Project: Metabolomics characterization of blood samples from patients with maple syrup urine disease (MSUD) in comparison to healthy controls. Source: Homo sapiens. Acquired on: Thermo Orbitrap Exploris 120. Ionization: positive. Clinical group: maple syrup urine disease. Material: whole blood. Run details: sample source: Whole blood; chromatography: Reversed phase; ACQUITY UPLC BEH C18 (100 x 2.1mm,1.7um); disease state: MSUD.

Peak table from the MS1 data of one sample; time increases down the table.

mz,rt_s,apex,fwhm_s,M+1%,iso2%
660.2875,97,6.8e5,2,-,-
778.1534,97,6.8e5,1,-,-
772.7034,97,6.8e5,1,-,-
705.1398,97,6.7e5,2,-,-
79.4238,97,6.6e5,2,-,-
705.2228,97,6.5e5,2,-,-
79.4053,97,6.5e5,2,-,-
865.6279,97,6.5e5,1,-,-
709.8053,97,6.3e5,1,68,-
713.1422,97,6.3e5,2,90,-
709.9722,97,6.2e5,1,-,-
926.4715,97,6.2e5,1,-,-
611.5356,97,6.1e5,2,-,-
785.9731,97,6.1e5,2,-,-
845.8655,97,6.0e5,2,-,-
769.0607,97,5.9e5,2,-,-
708.5543,97,5.8e5,1,-,-
769.4255,97,5.8e5,2,-,-
748.1655,97,5.8e5,1,-,-
650.9751,97,5.5e5,1,-,-
921.9138,97,5.5e5,2,-,-
710.8900,97,5.4e5,2,91,-
73.3058,97,5.4e5,1,-,-
846.1672,97,5.4e5,2,-,-
710.9736,97,5.3e5,2,-,-
777.9721,97,5.3e5,2,-,-
73.3143,97,5.2e5,1,-,-
612.9816,97,5.1e5,2,-,-
713.3085,97,5.1e5,1,-,-
926.3036,97,5.1e5,3,-,-
748.4154,97,5.1e5,2,-,-
775.6073,97,4.9e5,2,-,-
705.0566,97,4.9e5,1,76,-
79.4331,97,4.6e5,2,-,-
933.1765,97,4.6e5,2,-,-
658.5173,97,4.6e5,1,-,-
704.9729,97,4.5e5,2,141,-
932.8843,97,4.4e5,1,-,-
79.3868,97,4.4e5,1,-,-
926.6398,97,4.2e5,1,-,-
650.8984,97,4.1e5,1,-,-
635.5104,97,4.0e5,1,-,-
708.7235,97,4.0e5,1,-,-
79.4424,97,3.9e5,2,-,-
73.2972,97,3.9e5,2,-,-
774.0617,97,3.5e5,2,-,-
922.0256,97,3.5e5,1,-,-
851.5661,97,3.4e5,2,-,-
933.2956,97,3.3e5,2,-,-
866.2293,97,3.3e5,3,-,-
86.6543,97,3.3e5,1,-,-
660.3647,97,3.2e5,2,-,-
781.5184,97,3.2e5,3,-,-
656.4391,97,3.1e5,2,-,-
73.3314,97,3.0e5,1,-,-
866.4293,97,2.9e5,1,-,-
545.5542,97,2.8e5,2,-,-
775.2437,97,2.5e5,2,-,-
73.2887,97,2.3e5,1,-,-
794.1189,97,1.5e6,2,-,-
617.7599,97,1.2e6,2,-,-
793.8319,97,9.6e5,2,-,-
695.3555,97,9.2e5,2,-,-
687.8520,97,8.5e5,2,-,-
687.6015,97,8.4e5,2,-,-
687.7270,97,7.7e5,2,-,-
694.6036,97,5.9e5,2,-,-
611.4246,97,5.1e5,2,-,-
695.4814,97,5.1e5,2,-,-
618.6633,97,4.8e5,2,77,-
881.4493,97,4.7e5,1,-,-
778.2453,97,4.2e5,2,-,-
766.2496,97,3.8e5,2,-,-
921.8011,97,3.3e5,2,144,-
693.3551,97,3.2e5,2,-,-
658.5932,97,3.0e5,2,-,-
694.7291,97,1.4e6,2,106,-
617.6486,97,8.3e5,2,112,-
785.8293,97,5.1e5,2,-,-
922.2485,97,3.5e5,2,-,-
753.6725,97,3.4e5,1,-,-
688.2281,97,3.1e5,1,-,-
922.3593,97,2.3e5,2,-,-
794.2619,98,8.4e5,2,-,-
687.9768,98,8.0e5,2,-,-
618.2048,98,5.0e5,2,-,-
611.3126,98,4.2e5,2,143,-
754.1020,98,3.2e5,2,-,-
766.1071,98,3.0e5,1,-,-
617.9954,98,7.1e5,2,108,-
688.1025,98,4.6e5,2,-,-
753.8157,98,3.9e5,2,-,-
753.9598,98,3.6e5,1,-,-
794.5482,98,5.4e5,3,-,-
655.4367,98,2.7e5,3,-,-
241.2036,99,1.0e6,2,-,-
206.1005,99,8.1e5,1,-,-
340.2593,99,4.3e5,2,-,-
801.5071,99,3.7e5,1,-,-
429.2022,99,3.4e5,2,-,-
801.4149,99,3.1e5,2,-,-
265.1183,99,8.8e5,2,-,-
464.2059,99,7.2e5,2,-,-
181.0720,99,7.0e5,1,-,-
347.1237,99,6.5e5,2,-,-
784.4060,99,5.5e5,3,-,-
835.8619,99,5.1e5,3,-,-
786.1160,99,4.8e5,2,-,-
881.6557,99,4.2e5,4,-,-
446.1954,99,4.2e5,2,-,-
453.3435,99,4.1e5,2,-,-
881.5566,99,3.9e5,3,-,-
172.0968,99,3.5e5,1,-,-
794.4329,99,3.4e5,4,-,-
192.0688,99,3.3e5,1,-,-
801.7791,99,3.2e5,2,-,-
836.1296,99,3.1e5,4,-,-
794.0701,99,3.0e5,3,-,-
905.0826,99,1.5e6,2,-,-
904.7744,99,1.4e6,3,-,-
130.1592,99,1.1e6,4,-,-
840.2203,99,1.1e6,2,-,-
315.0798,99,1.1e6,5,-,-
840.4336,99,9.8e5,2,-,-
904.6192,99,9.8e5,2,-,-
436.2111,99,5.8e5,2,-,-
784.2055,99,5.1e5,2,-,-
881.7565,99,4.9e5,4,-,-
904.5432,99,4.4e5,2,-,-
189.1485,99,4.3e5,2,-,-
836.0210,99,3.6e5,1,-,-
349.0543,99,3.4e5,5,-,-
840.7921,99,3.0e5,2,-,-
460.1745,99,2.9e5,2,-,-
520.2326,99,2.8e5,3,-,-
99.5314,99,2.7e5,4,-,-
966.3886,99,2.6e5,3,-,-
840.1478,99,1.2e6,2,-,-
171.1379,99,7.3e5,2,-,-
840.0744,99,6.6e5,2,120,-
784.2726,99,5.7e5,2,-,-
158.9613,99,5.7e5,3,-,-
260.1856,99,4.4e5,2,-,-
784.1399,99,4.4e5,2,98,-
905.3898,99,3.8e5,2,-,-
184.0968,99,3.4e5,2,-,-
444.6651,99,3.1e5,2,-,-
835.8133,99,2.9e5,2,-,-
584.2835,99,2.6e5,2,-,-
215.0914,99,2.5e5,2,-,-
904.9288,100,1.3e6,2,-,-
102.0341,100,8.9e5,5,-,-
905.2380,100,8.6e5,2,-,-
518.2168,100,4.6e5,3,-,-
933.2365,100,3.9e5,4,-,-
794.3211,100,3.8e5,3,-,-
111.0394,100,2.6e5,8,-,-
295.1150,100,2.6e5,3,-,-
840.3626,100,1.1e6,2,-,-
840.5059,100,9.1e5,2,-,-
840.6484,100,5.3e5,2,-,-
385.2197,100,5.2e5,3,-,-
183.1015,100,4.4e5,7,-,-
198.0761,100,4.1e5,3,-,-
448.2110,100,3.9e5,2,-,-
378.1387,100,3.3e5,2,-,-
476.2061,100,2.7e5,1,-,-
532.2322,100,2.7e5,2,-,-
204.1053,100,1.2e6,2,-,-
469.6251,100,1.1e6,3,-,-
570.3405,100,4.5e5,2,-,-
203.0855,100,4.0e5,5,-,-
211.1441,100,4.0e5,3,-,-
363.2376,100,3.8e5,2,-,-
290.1598,100,3.7e5,5,-,-
504.2371,100,2.6e5,2,-,-
309.1307,100,2.5e5,5,-,-
171.0994,100,2.4e5,2,-,-
794.3707,100,2.3e5,2,-,-
111.1171,100,1.8e5,1,-,-
239.0916,100,7.1e5,2,-,-
169.0859,100,5.2e5,7,-,-
932.8820,100,3.9e5,3,-,-
319.1288,100,3.8e5,2,-,-
241.1072,100,2.8e5,6,-,-
244.1907,100,2.2e5,2,-,-
310.2013,101,6.3e5,2,-,-
474.6759,101,6.2e5,4,55,-
784.3387,101,5.1e5,2,-,-
288.2169,101,3.6e5,2,-,-
283.1160,101,2.5e5,4,-,-
568.2885,101,2.4e5,4,-,-
428.2181,101,2.3e5,2,-,-
129.0548,101,2.3e5,3,-,-
566.2727,101,2.0e5,3,-,-
172.1332,101,1.9e5,2,-,-
315.1435,101,1.8e5,5,-,-
383.1684,101,1.5e5,5,-,-
414.3367,101,7.9e5,2,31,-
118.0865,101,5.8e5,26,-,-
111.5194,101,4.2e5,12,-,-
123.0555,101,4.2e5,10,-,-
337.1048,101,4.0e5,4,-,-
94.0452,101,3.2e5,7,-,-
297.1319,101,2.1e5,2,-,-
155.1067,101,2.0e5,10,-,-
311.1458,101,2.0e5,4,-,-
325.1256,101,1.8e5,4,-,-
165.0758,101,1.4e6,3,-,-
251.1853,101,3.4e5,3,-,-
206.0812,101,3.3e5,3,-,-
245.1385,101,2.4e5,4,-,-
273.1669,101,2.4e5,3,-,-
353.1577,101,2.0e5,6,-,-
273.1333,101,2.0e5,5,-,-
147.0652,101,1.9e5,1,-,-
169.1223,101,1.9e5,7,-,-
337.1257,101,1.8e5,4,-,-
207.1016,101,1.8e5,5,-,-
287.1491,101,1.5e5,5,-,-
411.2000,101,1.4e5,6,-,-
135.0806,101,6.1e5,3,-,-
391.1500,101,2.7e5,3,-,-
618.3055,101,2.5e5,3,-,-
336.2017,101,2.1e5,3,-,-
397.1840,101,1.8e5,7,-,-
362.1810,101,1.7e5,4,-,-
209.1172,102,2.9e5,8,-,-
265.1043,102,2.9e5,3,-,-
281.1381,102,2.2e5,4,-,-
351.1412,102,1.9e5,5,-,-
462.2259,102,1.7e5,2,-,-
401.2534,102,1.7e5,8,-,-
367.1362,102,1.3e5,3,-,-
324.2017,102,1.3e5,1,-,-
139.0755,102,1.3e5,2,-,-
301.1183,102,9.1e5,3,16,-
314.2326,102,4.6e5,3,-,-
260.1493,102,4.5e5,4,-,-
296.1257,102,4.3e5,2,-,-
255.1229,102,4.0e5,5,-,-
441.2461,102,3.8e5,4,-,-
182.0811,102,3.1e5,3,-,-
932.9426,102,2.7e5,3,-,-
552.2934,102,2.1e5,4,-,-
355.1265,102,2.1e5,2,-,-
288.1442,102,1.9e5,4,-,-
474.2261,102,1.8e5,2,-,-
115.0755,102,1.7e5,6,-,-
134.0966,102,1.7e5,2,-,-
310.1413,102,1.0e6,2,-,-
240.0867,102,4.7e5,3,-,-
225.1122,102,4.1e5,5,-,-
329.1594,102,3.9e5,10,-,-
316.1755,102,3.8e5,6,-,-
243.1228,102,3.5e5,5,-,-
339.1415,102,2.4e5,5,-,-
932.8246,102,2.2e5,7,-,-
217.1798,102,2.2e5,4,-,-
246.2428,102,2.2e5,2,-,-
456.3321,102,1.9e5,2,-,-
461.6278,102,1.9e5,2,-,-
433.2193,102,1.8e5,5,-,-
276.1441,102,1.8e5,4,-,-
153.0546,102,1.6e5,3,-,-
307.1150,102,1.5e5,3,-,-
113.0599,102,1.3e5,3,-,-
167.0703,102,1.2e5,3,-,-
199.1693,103,4.3e5,4,-,-
175.0342,103,3.3e5,4,-,-
213.1122,103,3.2e5,5,-,-
271.1543,103,2.3e5,7,-,-
222.0761,103,2.3e5,2,-,-
181.1223,103,2.3e5,13,-,-
269.0431,103,2.2e5,4,-,-
261.1268,103,2.2e5,2,-,-
318.1547,103,1.9e5,4,-,-
301.1647,103,1.7e5,7,-,-
229.1432,103,1.4e5,2,-,-
374.1809,103,1.3e5,5,-,-
251.1027,103,6.2e5,3,-,-
239.1279,103,3.6e5,6,-,-
267.0427,103,3.1e5,4,-,-
272.1493,103,2.8e5,4,-,-
398.3417,103,2.7e5,2,-,-
409.2200,103,2.6e5,8,-,-
334.1860,103,2.3e5,6,-,-
83.0605,103,2.3e5,12,-,-
367.1732,103,1.9e5,8,-,-
431.2035,103,1.9e5,6,-,-
309.2061,103,1.7e5,17,-,-
388.1966,103,1.5e5,6,-,-
465.2095,103,1.5e5,6,-,-
437.1784,103,1.4e5,4,-,-
117.9597,103,1.4e5,12,-,-
352.2329,103,1.4e5,3,-,-
576.2928,103,1.0e5,3,-,-
346.0094,103,1.0e6,14,-,-
333.1445,103,7.4e5,4,23,-
227.1278,103,4.0e5,8,-,-
257.1384,103,3.7e5,5,-,-
461.1260,103,2.9e5,3,-,-
309.2271,103,2.7e5,3,-,-
550.2777,103,2.3e5,7,-,-
285.1334,103,2.2e5,5,-,-
153.0910,103,2.1e5,8,-,-
355.1745,103,2.0e5,8,-,-
355.1360,103,1.9e5,3,-,-
237.1126,103,1.4e5,5,-,-
185.1155,103,1.4e5,3,-,-
393.1519,103,1.2e5,4,-,-
364.2331,103,1.2e5,3,-,-
350.2174,103,1.1e5,1,-,-
274.1649,103,7.8e5,4,-,-
269.1386,103,4.0e5,6,-,-
345.2271,103,3.9e5,4,-,-
316.2482,103,3.4e5,3,-,-
242.1023,103,3.4e5,3,-,-
323.1464,103,2.8e5,7,-,-
241.1435,103,2.7e5,9,-,-
304.1755,103,2.6e5,7,-,-
167.1067,103,2.4e5,9,-,-
127.1119,103,2.4e5,5,-,-
195.1016,103,2.3e5,8,-,-
279.1199,103,2.1e5,4,-,-
251.1282,103,1.8e5,12,-,-
361.2220,103,1.7e5,13,-,-
201.1121,103,1.7e5,4,-,-
218.1387,103,1.5e5,3,-,-
259.1541,103,1.4e5,4,-,-
205.1223,103,1.2e5,2,-,-
187.1329,103,1.1e5,2,-,-
103.0505,103,9.2e4,2,-,-
235.0925,104,1.4e6,11,10,-
367.2092,104,5.4e5,5,-,-
211.1329,104,4.0e5,9,-,-
288.1805,104,3.9e5,5,-,-
933.2357,104,2.8e5,3,-,-
374.2173,104,2.8e5,8,-,-
174.0122,104,2.6e5,8,-,-
302.1598,104,2.3e5,6,-,-
332.1704,104,2.3e5,6,-,-
337.1622,104,2.2e5,7,-,-
193.1223,104,2.2e5,8,-,-
327.1803,104,2.1e5,7,-,-
286.1649,104,2.1e5,7,-,-
390.2122,104,2.1e5,6,-,-
325.1638,104,2.0e5,7,-,-
404.2278,104,2.0e5,7,-,-
315.1803,104,1.9e5,7,-,-
348.2016,104,1.9e5,8,-,-
246.1700,104,1.8e5,4,-,-
365.1570,104,1.7e5,7,-,-
344.1704,104,1.7e5,5,-,-
276.1805,104,1.5e5,5,-,-
343.1750,104,1.4e5,5,-,-
333.2057,104,1.4e5,12,-,-
111.0807,104,1.3e5,3,-,-
349.2008,104,1.3e5,2,-,-
300.1442,104,1.3e5,2,-,-
314.1599,104,1.2e5,4,-,-
434.2383,104,9.6e4,2,-,-
327.2166,104,3.9e5,4,-,-
179.1066,104,2.8e5,8,-,-
346.1860,104,2.7e5,6,-,-
311.1485,104,2.2e5,5,-,-
197.1172,104,2.1e5,9,-,-
265.1437,104,2.1e5,7,-,-
146.0601,104,1.9e5,3,-,-
176.0706,104,1.9e5,2,-,-
109.1014,104,1.9e5,6,-,-
293.1358,104,1.6e5,5,-,-
291.1953,104,1.6e5,4,-,-
357.1908,104,1.6e5,6,-,-
409.1836,104,1.6e5,7,-,-
100.0760,104,1.6e5,13,-,-
185.1172,104,1.5e5,4,-,-
328.2483,104,1.2e5,2,-,-
376.2329,104,2.4e5,11,-,-
177.0870,104,2.1e5,12,-,-
379.1724,104,1.9e5,8,-,-
395.1676,104,1.7e5,7,-,-
267.1230,104,1.7e5,6,-,-
395.2049,104,1.6e5,6,-,-
230.1751,104,1.5e5,3,-,-
446.2384,104,1.3e5,7,-,-
243.1590,104,1.1e5,2,-,-
213.1849,104,1.1e5,2,-,-
467.2256,104,9.2e4,2,-,-
180.0655,104,5.7e5,3,-,-
344.2068,104,3.3e5,10,-,-
115.9643,104,2.9e5,14,-,-
281.1385,104,2.7e5,5,-,-
360.2017,104,2.6e5,7,-,-
223.1330,104,2.5e5,10,-,-
339.1799,104,2.2e5,8,-,-
171.1016,104,2.2e5,6,-,-
112.5195,104,2.1e5,2,-,-
163.1329,104,2.1e5,3,-,-
123.0806,104,2.0e5,13,-,-
